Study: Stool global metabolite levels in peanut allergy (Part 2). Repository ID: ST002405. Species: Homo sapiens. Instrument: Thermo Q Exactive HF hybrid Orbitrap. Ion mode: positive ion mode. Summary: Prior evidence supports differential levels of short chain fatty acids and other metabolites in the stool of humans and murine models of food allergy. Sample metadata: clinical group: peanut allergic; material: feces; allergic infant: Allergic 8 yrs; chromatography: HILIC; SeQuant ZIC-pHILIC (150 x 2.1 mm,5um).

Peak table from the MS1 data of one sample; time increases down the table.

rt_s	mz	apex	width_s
771	92.0713	1.8e5	16
771	94.0295	1.7e5	13
772	170.1652	2.7e5	47
772	88.0764	2.1e5	49
774	86.0971	2.8e5	37
778	90.0920	1.4e5	50
780	262.1523	1.1e5	13
782	134.0817	2.5e5	8
782	213.0990	2.4e5	20
786	389.1916	4.8e5	12
788	190.1806	1.6e5	24
791	527.1588	2.9e5	36
791	278.1257	2.6e5	23
795	232.1413	2.4e5	17
795	278.1237	2.3e5	24
797	236.1844	4.0e5	98
798	160.0972	4.1e5	29
798	232.1396	1.5e5	22
800	122.0640	1.3e5	15
801	691.2272	1.2e5	36
806	241.0267	1.3e5	16
807	203.0530	3.3e5	14
807	219.1342	1.7e5	8
807	241.0286	1.7e5	13
807	261.1544	1.2e5	13
809	144.1337	1.1e5	13
814	166.1078	3.5e5	35
815	100.1127	1.4e5	52
815	214.0909	1.2e5	36
816	198.0853	1.3e5	12
824	247.1844	6.4e5	8
824	227.0665	3.7e5	11
824	319.1596	1.5e5	13
824	319.1627	1.3e5	16
825	198.0857	1.1e5	16
827	122.0969	1.2e5	22
830	227.0671	1.3e5	5
830	175.0719	1.1e5	63
834	176.0923	2.5e5	26
834	122.0970	1.5e5	14
